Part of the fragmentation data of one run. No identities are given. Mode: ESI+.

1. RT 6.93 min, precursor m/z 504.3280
m/z,интенсивность
85.1008,1
89.0615,4
133.0837,2
144.0756,3
149.1312,1
166.0879,3
177.1116,1
188.1136,1
197.2232,3
210.1186,3
221.0705,2
221.1398,1
225.1338,1
230.1786,2
242.1727,1
257.2489,2
285.2728,1
373.2123,2
377.2118,1
395.2245,2
465.3357,4
471.3275,2
493.3402,3
501.3762,32
501.8221,2
502.3471,9
502.3766,14
504.3288,100

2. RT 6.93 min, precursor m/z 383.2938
m/z,интенсивность
83.0867,3
84.0374,3
95.0818,3
97.1007,3
128.0343,26
130.0426,3
143.0804,3
145.0615,100
146.0595,4
147.0676,4
152.0382,3
157.0174,3
169.2038,5
221.2151,3
227.0460,5
239.2368,15
241.2253,4
243.1452,3
248.1333,3
264.1396,4
289.2178,3
310.3109,6
312.1933,4
352.6969,4
381.1945,4
381.3511,4
381.3828,6
383.2917,77

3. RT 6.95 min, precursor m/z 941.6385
m/z,интенсивность
133.0801,1
465.3284,1
531.3841,1
615.4083,1
937.6808,1
938.6876,2
939.5606,1
939.6140,1
939.6654,1
941.6375,100

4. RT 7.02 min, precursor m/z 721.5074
m/z,интенсивность
718.5607,1
721.5077,100

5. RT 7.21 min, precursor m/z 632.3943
m/z,интенсивность
89.0602,5
133.0884,12
144.0787,4
155.0991,3
166.0905,4
177.1102,8
210.1169,7
221.1465,2
232.1310,5
254.1417,3
276.1547,2
300.2267,2
309.1630,3
325.2722,2
326.2763,4
344.2548,3
377.2109,2
501.3391,2
613.3418,3
624.7298,5
625.0546,2
625.3994,3
628.9125,4
629.4040,7
630.0503,3
630.4057,21
630.7361,17
632.3907,100

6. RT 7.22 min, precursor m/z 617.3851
m/z,интенсивность
89.0609,8
133.0859,5
166.0895,4
177.1125,7
188.1037,4
210.1165,4
227.9271,4
232.1297,4
245.9396,5
246.9232,4
267.9422,3
287.9484,3
289.9435,3
329.9567,3
331.9535,6
351.9579,3
393.9702,6
413.9792,3
455.9880,5
475.9952,7
477.9917,6
540.0076,13
558.0139,6
610.0541,6
615.3742,3
615.4287,4
615.7264,13
617.3817,100

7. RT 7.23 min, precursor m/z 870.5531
m/z,интенсивность
89.0607,3
113.0568,1
133.0844,2
144.0750,1
177.1120,1
193.1220,1
221.1382,1
229.1719,1
265.1667,1
283.2625,6
284.2579,1
311.2518,1
331.2048,1
377.2177,1
418.3381,1
424.3497,1
446.3370,5
447.3389,1
471.3296,1
529.3268,1
837.5481,1
866.5416,1
867.1015,1
867.5344,2
868.0723,11
868.5778,11
868.7973,1
870.5508,100

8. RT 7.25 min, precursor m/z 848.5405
m/z,интенсивность
89.0606,2
133.0855,2
158.0918,2
175.0988,1
177.1147,1
221.1381,1
283.2630,6
284.2657,1
309.1949,1
377.2171,1
424.3543,4
425.3575,1
446.3325,1
447.3286,1
595.3352,1
837.5446,1
838.0496,1
845.5322,1
846.0590,9
846.5663,12
848.5397,100

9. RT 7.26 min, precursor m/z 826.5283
m/z,интенсивность
89.0606,3
133.0862,2
144.0780,1
166.0838,1
177.1108,2
199.1258,1
221.1399,1
243.1524,1
265.1622,1
283.2632,5
284.2692,1
333.1902,1
357.3400,1
794.0212,1
815.5452,1
816.0287,1
816.5381,1
822.5496,1
823.5344,1
823.5654,1
824.0485,15
824.4070,1
824.5495,13
826.5254,100

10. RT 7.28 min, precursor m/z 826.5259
m/z,интенсивность
89.0619,1
117.0889,1
133.0866,2
144.0753,1
166.0920,1
177.1127,2
221.1373,2
265.1639,1
283.2635,3
793.5211,1
794.0220,1
815.5419,1
816.0398,1
822.5677,1
823.5194,2
823.5601,3
824.0463,20
824.5491,20
826.5266,100

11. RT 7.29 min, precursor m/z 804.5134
m/z,интенсивность
89.0584,2
133.0868,2
144.0760,1
177.1118,2
184.0731,1
221.1392,1
265.1674,1
283.2654,4
284.2678,1
309.1911,1
357.3371,1
377.2140,1
741.5319,1
771.5080,1
772.0175,1
785.5742,1
793.5221,1
794.0213,1
794.5272,1
800.5509,1
801.5021,1
802.0350,19
802.5369,17
804.5129,100

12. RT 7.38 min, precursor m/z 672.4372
m/z,интенсивность
85.0999,1
89.0600,4
102.0674,1
117.0910,1
131.0689,1
133.0851,4
144.0783,1
155.1006,1
177.1125,4
199.1271,2
210.1174,1
221.1382,3
232.1325,1
243.1530,1
254.1432,1
265.1643,1
283.2633,1
284.2658,1
313.3101,1
377.2163,1
609.4597,1
661.4434,2
661.9439,2
662.4474,1
669.4299,1
669.9567,16
670.4581,9
672.4338,100

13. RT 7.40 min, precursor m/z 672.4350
m/z,интенсивность
89.0601,3
133.0849,3
144.0775,1
155.0983,1
166.0903,1
177.1122,2
188.1015,1
210.1156,1
221.1361,1
232.1288,1
243.1529,1
265.1647,1
276.1553,1
283.2610,1
313.3116,1
322.2416,1
366.2657,1
527.3052,1
527.8087,1
639.4254,2
639.9397,1
661.4429,2
661.9454,2
662.4484,1
669.4212,1
669.9562,12
670.4580,9
672.4344,100

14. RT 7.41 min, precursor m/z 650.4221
m/z,интенсивность
89.0597,3
133.0871,3
144.0771,1
166.0897,1
177.1114,3
188.1025,1
199.1245,1
210.1173,1
221.1384,2
232.1303,1
243.1503,1
254.1411,1
276.1575,1
283.2632,1
313.3090,1
344.2562,1
377.2156,1
527.3047,1
617.4138,1
639.4325,2
639.9318,3
640.4284,1
647.4141,1
647.4623,2
647.9423,12
648.4442,10
650.4214,100

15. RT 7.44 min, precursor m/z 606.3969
m/z,интенсивность
89.0600,4
117.0905,1
124.0800,1
133.0855,4
155.0994,1
166.0903,1
177.1120,3
188.1037,1
199.1256,1
210.1165,1
221.1384,2
232.1300,1
254.1408,1
265.1630,1
276.1543,1
298.1693,1
313.3142,1
322.2421,1
344.2535,1
377.2150,1
595.4073,3
595.9092,2
596.4028,1
603.3912,1
603.4404,1
603.9161,7
604.4172,5
606.3950,100

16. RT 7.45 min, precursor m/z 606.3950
m/z,интенсивность
85.1010,1
89.0607,2
117.0922,1
133.0849,3
144.0758,1
155.1023,1
177.1094,3
188.1026,1
199.1249,1
210.1169,1
221.1403,1
232.1295,1
254.1441,2
276.1591,1
298.1667,1
344.2563,1
377.2157,1
461.2621,1
483.2759,1
573.3885,1
595.4058,2
595.9078,1
596.4160,1
603.4097,1
603.9194,5
604.4194,5
606.3954,100

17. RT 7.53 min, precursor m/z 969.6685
m/z,интенсивность
965.7186,2
966.7157,1
967.7002,1
969.6681,100

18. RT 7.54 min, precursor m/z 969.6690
m/z,интенсивность
523.3571,1
965.7156,4
966.7199,2
967.7128,1
969.6686,100

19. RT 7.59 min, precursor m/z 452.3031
m/z,интенсивность
85.1021,6
89.0605,2
89.0831,3
117.0824,2
127.1105,2
133.0868,4
138.0916,2
143.0904,2
155.1078,3
161.0973,3
162.1342,2
174.1306,2
177.1116,3
199.1240,5
210.1212,3
217.1608,2
231.1313,2
247.2604,2
250.1829,2
283.2835,3
327.2857,2
432.3484,2
435.3239,6
449.3106,2
449.3837,2
449.7119,2
449.7918,5
452.3056,100

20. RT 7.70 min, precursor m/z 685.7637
m/z,интенсивность
89.0599,4
124.0816,1
133.0858,9
144.0821,1
166.0886,2
177.1129,6
199.1207,1
265.1657,1
279.8151,2
298.1795,1
358.2656,2
380.2870,1
594.3282,1
617.4536,2
678.0935,2
678.4351,2
678.7668,1
679.0995,1
682.4625,2
683.1143,1
683.4569,2
683.5299,5
683.7080,1
683.7763,14
684.1096,19
685.7622,100

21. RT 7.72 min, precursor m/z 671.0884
m/z,интенсивность
89.0593,5
133.0858,7
144.0776,1
166.0889,3
177.1100,3
184.0746,2
188.1072,2
210.1214,2
232.1265,2
235.7919,2
254.1421,2
276.1494,1
333.1941,2
377.2160,2
419.2307,1
421.2372,1
557.4039,2
579.6682,1
613.3544,1
663.7594,3
667.7793,2
668.4459,1
669.1000,8
669.4372,16
671.0876,100

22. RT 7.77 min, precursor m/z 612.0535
m/z,интенсивность
80.0561,1
89.0610,7
102.0675,2
133.0864,7
144.0780,3
146.0941,1
155.0984,1
166.0892,4
177.1148,4
188.1037,2
210.1158,2
221.1394,2
232.1282,3
254.1416,3
276.1588,2
309.1696,2
314.2429,2
377.2155,1
520.6293,1
520.9599,1
604.7234,3
605.0558,3
605.3848,1
609.4190,1
610.3963,6
612.0517,100

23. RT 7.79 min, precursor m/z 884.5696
m/z,интенсивность
89.0615,1
133.0857,3
144.0762,1
177.1142,1
188.1040,1
221.1334,1
243.1563,1
309.1911,1
341.3448,1
385.3633,1
421.2402,1
851.5472,1
852.0598,1
853.0726,1
874.0733,1
874.5790,1
880.5981,4
881.6087,1
882.0894,12
882.5881,13
884.5679,100

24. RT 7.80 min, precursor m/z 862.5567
m/z,интенсивность
89.0614,2
133.0853,2
177.1138,1
221.1404,1
312.2963,1
341.3364,1
385.3721,1
830.0555,1
852.0623,1
859.5240,1
860.0760,13
860.5772,13
862.5543,100

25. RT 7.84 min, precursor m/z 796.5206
m/z,интенсивность
89.0604,4
102.0679,1
117.0910,1
133.0855,5
144.0782,1
155.1008,1
161.1196,1
177.1124,3
199.1264,1
221.1380,2
243.1514,2
265.1663,2
287.1726,1
309.1895,1
341.3438,1
385.3660,1
785.5258,1
786.0269,1
792.5520,17
793.5552,8
794.0364,10
794.5416,10
796.5153,100

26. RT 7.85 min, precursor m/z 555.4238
m/z,интенсивность
89.0602,2
130.0967,1
133.0862,2
166.0890,1
177.1100,1
221.1364,1
254.1438,1
396.3579,1
553.3494,38
553.6843,35
555.4238,100

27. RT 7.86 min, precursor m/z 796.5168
m/z,интенсивность
89.0602,2
133.0857,2
177.1116,2
221.1381,1
243.1510,1
265.1635,1
341.3418,1
763.5058,1
764.0120,1
785.5262,1
786.0296,1
786.5273,1
792.5521,26
793.5564,13
794.0381,16
794.5415,15
796.5163,100

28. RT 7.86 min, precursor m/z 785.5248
m/z,интенсивность
89.0602,37
117.0919,9
133.0855,42
144.0773,7
166.0901,13
177.1123,31
210.1153,10
221.1379,20
232.1289,17
254.1427,21
276.1587,8
289.1616,7
298.1705,11
311.2944,100
312.2985,26
341.3428,10
358.2715,12
377.2122,8
380.2827,12
402.2957,9
507.2772,7
769.5683,8
781.9890,12
782.4893,27
782.9918,20
783.0480,7
783.5096,7
785.5272,35

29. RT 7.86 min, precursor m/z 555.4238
m/z,интенсивность
89.0598,1
102.0704,1
133.0867,2
177.1122,1
199.1238,1
254.1426,1
282.2777,1
396.3590,2
397.3678,1
553.3505,25
553.4423,1
553.4769,1
553.5276,1
553.6828,20
555.4238,100

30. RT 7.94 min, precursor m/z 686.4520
m/z,интенсивность
89.0599,3
117.0907,1
133.0855,3
155.0986,1
177.1122,3
199.1255,1
221.1381,2
243.1518,1
254.1433,1
265.1654,1
341.3408,1
675.4601,2
675.9595,2
676.4601,1
683.9725,13
684.4747,10
686.4504,100

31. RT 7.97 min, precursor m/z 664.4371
m/z,интенсивность
89.0603,2
133.0857,3
166.0897,1
177.1116,2
210.1169,1
221.1389,1
232.1307,1
265.1647,1
505.2957,1
631.4332,1
631.9348,1
632.4385,1
653.4485,3
653.9467,2
654.4539,1
661.4754,1
661.9606,9
662.4620,7
664.4369,100

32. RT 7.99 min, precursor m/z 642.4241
m/z,интенсивность
89.0601,2
133.0857,2
166.0901,1
177.1121,2
199.1259,1
210.1170,1
221.1398,2
232.1291,1
243.1522,1
254.1435,1
265.1638,1
505.2929,1
609.4180,1
609.9183,1
631.4335,3
631.9355,2
632.4358,1
639.9463,10
640.4482,7
642.4242,100

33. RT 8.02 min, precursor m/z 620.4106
m/z,интенсивность
89.0604,2
133.0855,2
177.1108,1
221.1392,1
227.9246,1
245.9361,1
246.9221,1
247.9327,1
254.1422,1
274.9329,1
287.9478,1
289.9428,1
290.9265,1
331.9536,1
351.9596,1
393.9704,2
413.9773,1
455.9871,1
475.9921,2
477.9862,2
540.0043,6
558.0175,2
587.4081,1
609.4244,2
609.9168,1
617.9347,7
618.4333,5
620.4107,100

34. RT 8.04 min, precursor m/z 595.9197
m/z,интенсивность
89.0607,41
133.0866,46
144.0757,8
166.0898,17
177.1109,17
188.1014,11
210.1162,14
221.1379,14
232.1275,19
254.1434,20
276.1550,11
311.2922,8
336.2596,9
358.2725,18
377.2119,7
380.2807,12
439.2530,15
461.2649,17
461.7686,10
565.3923,23
565.8994,8
566.3950,11
587.4041,48
587.9070,31
588.4001,20
593.4423,10
593.9446,11
595.9213,100

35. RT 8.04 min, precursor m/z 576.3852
m/z,интенсивность
89.0597,2
133.0858,2
155.0996,1
166.0907,1
177.1129,2
188.1033,1
199.1244,1
210.1159,1
221.1380,1
232.1305,1
254.1449,1
276.1560,1
336.2569,1
439.2523,1
565.3955,3
565.8945,2
566.4006,1
573.9061,4
574.4081,3
576.3851,100

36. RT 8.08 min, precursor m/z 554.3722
m/z,интенсивность
89.0598,3
133.0854,1
144.0778,1
166.0898,1
177.1121,1
188.1019,1
210.1167,1
221.1370,1
232.1323,1
254.1422,1
417.2428,1
417.7373,1
543.3812,2
543.8829,2
544.3856,1
551.8947,2
552.3926,2
554.3720,100

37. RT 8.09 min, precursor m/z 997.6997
m/z,интенсивность
993.7502,1
994.7504,1
997.6998,100

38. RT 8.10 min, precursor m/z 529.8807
m/z,интенсивность
85.1009,20
89.0606,71
133.0858,64
144.0774,22
166.0885,18
177.1119,41
188.1042,44
199.1238,11
210.1165,51
221.1361,11
232.1301,32
254.1403,26
276.1574,16
341.3443,10
373.7159,10
377.2127,9
380.7797,10
395.2264,62
395.7258,17
499.3554,18
521.3693,100
521.8705,58
522.3718,13
525.2846,14
526.2952,10
527.3881,46
529.8810,44

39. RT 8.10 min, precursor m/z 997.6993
m/z,интенсивность
89.0596,1
993.7483,2
994.7464,1
997.6998,100

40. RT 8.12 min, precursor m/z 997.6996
m/z,интенсивность
117.0936,1
993.6681,2
993.7560,2
994.6638,1
994.7418,1
995.6651,1
997.6999,100

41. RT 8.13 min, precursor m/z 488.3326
m/z,интенсивность
85.1026,1
89.0597,3
133.0846,2
144.0754,1
155.0982,1
177.1122,2
188.1032,1
210.1138,1
232.1281,1
233.1104,1
351.2049,1
351.7031,1
375.1956,1
477.3435,2
477.8426,1
485.3653,1
488.3326,100

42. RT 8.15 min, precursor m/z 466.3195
m/z,интенсивность
89.0593,4
90.0638,1
102.0716,1
109.1004,1
133.0869,5
144.0756,2
155.0970,2
157.0978,1
164.1133,1
165.1247,1
177.1083,2
179.1131,1
179.1474,1
180.1405,2
185.0797,1
197.1680,1
199.1279,2
210.1156,1
211.1704,1
221.1385,2
232.1398,1
310.3122,6
329.1864,2
459.2875,1
463.4262,2
464.4070,1
464.4365,1
466.3196,100

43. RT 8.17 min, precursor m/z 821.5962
m/z,интенсивность
819.5934,1
821.5953,100

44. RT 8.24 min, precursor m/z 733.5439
m/z,интенсивность
731.4681,1
733.5436,100

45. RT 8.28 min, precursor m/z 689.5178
m/z,интенсивность
687.4984,2
689.5179,100

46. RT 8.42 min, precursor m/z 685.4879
m/z,интенсивность
223.0574,3
225.0487,2
266.9989,4
281.0538,2
321.2465,2
328.1725,1
338.2128,2
355.0726,4
356.0681,2
359.0262,2
360.0294,2
361.0218,1
371.1010,7
372.1038,2
429.0885,5
430.0883,2
445.1204,4
445.2793,2
447.1063,2
664.4777,2
666.5116,1
682.4674,2
682.5087,2
682.5706,2
682.6355,2
683.4880,7
683.5494,3
685.4874,100

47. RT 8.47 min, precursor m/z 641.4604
m/z,интенсивность
85.0996,1
127.1156,1
129.0883,1
134.0852,1
135.1199,1
175.1290,2
177.1322,1
250.1686,1
253.1128,1
264.1846,1
313.2785,1
343.2280,1
369.1977,1
391.2930,1
411.3548,1
441.3016,1
456.3668,1
469.3107,1
475.2296,1
585.2996,1
631.9347,1
638.4277,1
638.4948,2
638.5344,1
639.4494,2
639.5108,2
639.7554,1
641.4601,100

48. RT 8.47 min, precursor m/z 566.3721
m/z,интенсивность
95.0864,6
139.0716,6
157.1001,10
178.1256,6
191.0100,6
203.1991,6
223.8212,6
227.1986,7
267.1757,6
275.1587,5
282.2299,6
295.1916,6
310.3098,8
313.2657,8
317.1817,6
411.3561,7
423.3727,17
441.2961,6
548.5112,5
556.1512,7
562.8790,7
563.3649,15
563.4240,17
563.5678,9
563.8738,6
564.2620,6
564.3739,6
566.3710,100

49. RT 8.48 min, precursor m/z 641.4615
m/z,интенсивность
95.0894,1
115.0764,1
134.0920,1
227.1418,1
295.2380,1
297.2391,1
313.2754,1
325.8811,1
371.2332,2
372.2645,1
381.2044,1
390.3322,2
396.3706,1
424.3713,2
451.3652,1
453.0999,1
460.2687,1
483.3650,1
497.3542,1
497.4010,1
574.4032,1
583.0528,1
601.2575,1
638.4634,2
638.4950,2
638.5552,1
639.4601,5
641.4608,100

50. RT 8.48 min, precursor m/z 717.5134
m/z,интенсивность
119.0855,4
125.0690,4
134.0911,4
136.0854,3
149.0842,3
184.0503,4
186.1223,3
207.1379,4
282.2936,4
295.2210,5
309.2686,3
311.2889,5
344.7640,4
377.1891,4
433.2365,3
435.2327,3
439.4015,3
447.3495,3
497.2428,6
617.3455,4
671.5043,4
699.5804,4
701.5862,3
713.5111,4
714.5209,11
715.4507,11
715.5181,21
717.5135,100

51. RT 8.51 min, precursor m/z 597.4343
m/z,интенсивность
99.0780,2
152.1158,1
170.1133,2
280.2635,3
282.2806,4
283.2840,2
296.2527,2
303.1951,1
325.3188,1
341.3131,2
343.3326,2
407.3672,2
412.3654,1
464.8136,1
488.4243,1
558.2183,1
577.5251,1
579.5448,3
593.9516,11
594.3786,2
594.4489,9
594.5394,2
594.8471,1
594.9470,2
595.3942,4
595.4462,4
595.5395,5
597.4338,100
